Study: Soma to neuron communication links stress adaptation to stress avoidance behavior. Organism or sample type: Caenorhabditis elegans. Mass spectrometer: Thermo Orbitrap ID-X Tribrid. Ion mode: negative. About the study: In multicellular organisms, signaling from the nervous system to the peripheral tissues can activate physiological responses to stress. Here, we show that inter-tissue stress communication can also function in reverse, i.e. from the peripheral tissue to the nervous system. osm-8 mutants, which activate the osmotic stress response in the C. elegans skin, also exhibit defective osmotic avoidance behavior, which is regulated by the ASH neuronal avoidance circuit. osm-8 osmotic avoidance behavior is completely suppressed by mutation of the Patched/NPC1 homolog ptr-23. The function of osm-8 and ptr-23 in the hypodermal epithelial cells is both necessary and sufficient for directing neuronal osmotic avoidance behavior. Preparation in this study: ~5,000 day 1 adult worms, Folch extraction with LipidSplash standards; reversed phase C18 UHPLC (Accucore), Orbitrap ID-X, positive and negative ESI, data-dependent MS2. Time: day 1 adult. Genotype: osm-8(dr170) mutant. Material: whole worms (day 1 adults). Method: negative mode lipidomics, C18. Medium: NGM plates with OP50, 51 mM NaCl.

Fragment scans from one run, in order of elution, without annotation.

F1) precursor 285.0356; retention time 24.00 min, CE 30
MZ 59.014 INT 20 | MZ 121.029 INT 100 | MZ 141.017 INT 9 | MZ 203.032 INT 27.

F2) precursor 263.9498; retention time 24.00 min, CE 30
MZ 54.549 INT 76 | MZ 59.556 INT 80 | MZ 140.488 INT 100.

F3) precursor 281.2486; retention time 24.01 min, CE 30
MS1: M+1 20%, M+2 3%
MZ 116.972 INT 7 | MZ 281.249 INT 100.

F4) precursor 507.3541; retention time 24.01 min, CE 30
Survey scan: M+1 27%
MZ 59.014 INT 100 | MZ 61.988 INT 21 | MZ 91.032 INT 19 | MZ 91.041 INT 22 | MZ 196.008 INT 21 | MZ 275.049 INT 21 | MZ 345.362 INT 25 | MZ 405.288 INT 27 | MZ 450.984 INT 24.

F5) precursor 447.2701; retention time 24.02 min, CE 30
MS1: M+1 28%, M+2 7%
MZ 74.065 INT 24 | MZ 118.969 INT 38 | MZ 119.947 INT 46 | MZ 141.017 INT 55 | MZ 283.265 INT 100 | MZ 365.267 INT 41.

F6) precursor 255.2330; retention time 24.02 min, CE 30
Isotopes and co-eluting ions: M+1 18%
MZ 255.162 INT 1 | MZ 255.205 INT 3 | MZ 255.233 INT 100 | MZ 255.304 INT 1.

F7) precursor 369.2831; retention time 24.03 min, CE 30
MZ 59.014 INT 60 | MZ 61.988 INT 40 | MZ 99.009 INT 39 | MZ 99.032 INT 20 | MZ 119.947 INT 21 | MZ 141.017 INT 24 | MZ 146.967 INT 36 | MZ 287.998 INT 17 | MZ 308.356 INT 18 | MZ 369.281 INT 100.

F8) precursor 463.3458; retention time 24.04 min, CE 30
MZ 59.014 INT 25 | MZ 283.264 INT 100 | MZ 348.054 INT 9 | MZ 403.307 INT 10.

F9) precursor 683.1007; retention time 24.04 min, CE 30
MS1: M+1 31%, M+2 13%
MZ 118.886 INT 97 | MZ 135.936 INT 96 | MZ 187.474 INT 100 | MZ 200.493 INT 93.

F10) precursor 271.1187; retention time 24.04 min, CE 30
MZ 51.060 INT 71 | MZ 59.014 INT 100 | MZ 120.038 INT 78 | MZ 271.119 INT 73.

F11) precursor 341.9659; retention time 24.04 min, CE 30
MZ 59.014 INT 20 | MZ 61.988 INT 28 | MZ 68.996 INT 21 | MZ 75.050 INT 16 | MZ 112.985 INT 100 | MZ 120.886 INT 19 | MZ 131.136 INT 20.

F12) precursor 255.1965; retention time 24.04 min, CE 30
MZ 255.204 INT 3 | MZ 255.233 INT 100.

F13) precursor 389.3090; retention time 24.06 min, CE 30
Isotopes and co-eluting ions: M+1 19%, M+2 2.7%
MZ 59.014 INT 100 | MZ 143.991 INT 5.

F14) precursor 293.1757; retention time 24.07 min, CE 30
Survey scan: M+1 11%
MZ 61.988 INT 32 | MZ 81.944 INT 16 | MZ 193.159 INT 100 | MZ 208.073 INT 23 | MZ 221.156 INT 23 | MZ 247.789 INT 15 | MZ 249.187 INT 57 | MZ 293.179 INT 82.

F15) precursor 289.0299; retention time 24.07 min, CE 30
MZ 59.014 INT 100 | MZ 60.017 INT 10 | MZ 61.988 INT 5 | MZ 203.973 INT 3 | MZ 204.976 INT 7 | MZ 228.976 INT 10.

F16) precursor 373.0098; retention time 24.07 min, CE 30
MZ 59.014 INT 38 | MZ 61.988 INT 100 | MZ 127.001 INT 36 | MZ 143.992 INT 42 | MZ 184.819 INT 18.

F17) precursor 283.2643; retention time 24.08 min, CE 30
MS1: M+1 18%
MZ 283.183 INT 1 | MZ 283.199 INT 1 | MZ 283.264 INT 100 | MZ 283.347 INT 1.

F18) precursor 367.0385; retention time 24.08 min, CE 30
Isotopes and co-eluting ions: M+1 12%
MZ 121.029 INT 100 | MZ 141.017 INT 14 | MZ 203.033 INT 45 | MZ 270.828 INT 7 | MZ 284.270 INT 21 | MZ 308.972 INT 10.

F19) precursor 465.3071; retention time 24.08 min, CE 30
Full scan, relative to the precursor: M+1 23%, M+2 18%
MZ 59.014 INT 100 | MZ 283.818 INT 13 | MZ 335.352 INT 12 | MZ 405.284 INT 19.

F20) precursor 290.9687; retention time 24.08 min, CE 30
MZ 51.451 INT 4 | MZ 56.681 INT 4 | MZ 59.014 INT 13 | MZ 60.356 INT 4 | MZ 61.988 INT 100 | MZ 69.432 INT 4 | MZ 91.398 INT 5 | MZ 127.001 INT 11.

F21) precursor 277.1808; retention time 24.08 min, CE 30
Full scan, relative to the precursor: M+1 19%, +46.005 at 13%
MZ 66.950 INT 10 | MZ 118.859 INT 12 | MZ 277.183 INT 100.

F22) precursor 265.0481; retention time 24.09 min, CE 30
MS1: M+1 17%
MZ 77.154 INT 9 | MZ 121.029 INT 100 | MZ 147.424 INT 9.

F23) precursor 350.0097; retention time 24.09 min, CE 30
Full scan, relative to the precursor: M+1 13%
MZ 59.014 INT 63 | MZ 70.541 INT 21 | MZ 121.029 INT 100 | MZ 310.727 INT 19.

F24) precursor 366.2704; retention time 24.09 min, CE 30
MZ 59.014 INT 23 | MZ 61.988 INT 19 | MZ 87.997 INT 12 | MZ 119.947 INT 53 | MZ 121.029 INT 100 | MZ 141.017 INT 26 | MZ 203.033 INT 53 | MZ 284.269 INT 53 | MZ 308.976 INT 14.

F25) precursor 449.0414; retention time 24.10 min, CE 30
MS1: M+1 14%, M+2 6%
MZ 86.986 INT 10 | MZ 121.029 INT 57 | MZ 141.017 INT 26 | MZ 203.032 INT 100 | MZ 221.942 INT 12 | MZ 231.002 INT 10 | MZ 336.837 INT 10.

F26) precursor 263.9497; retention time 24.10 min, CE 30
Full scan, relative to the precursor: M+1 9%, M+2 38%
MZ 55.322 INT 94 | MZ 69.078 INT 86 | MZ 114.768 INT 100 | MZ 189.978 INT 94.

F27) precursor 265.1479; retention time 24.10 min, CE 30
MZ 63.146 INT 11 | MZ 75.290 INT 12 | MZ 84.150 INT 12 | MZ 121.029 INT 100 | MZ 169.065 INT 12 | MZ 265.149 INT 33.

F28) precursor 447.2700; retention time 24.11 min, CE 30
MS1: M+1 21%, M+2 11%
MZ 59.014 INT 28 | MZ 118.970 INT 31 | MZ 119.947 INT 37 | MZ 141.017 INT 54 | MZ 274.281 INT 27 | MZ 283.266 INT 80 | MZ 365.269 INT 100.

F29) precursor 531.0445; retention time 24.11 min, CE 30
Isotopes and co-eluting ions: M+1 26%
MZ 63.420 INT 24 | MZ 64.607 INT 24 | MZ 83.533 INT 25 | MZ 141.017 INT 51 | MZ 180.347 INT 28 | MZ 203.033 INT 100 | MZ 347.633 INT 31 | MZ 496.330 INT 29.

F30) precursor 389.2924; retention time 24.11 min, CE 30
MZ 59.014 INT 100 | MZ 143.991 INT 4.
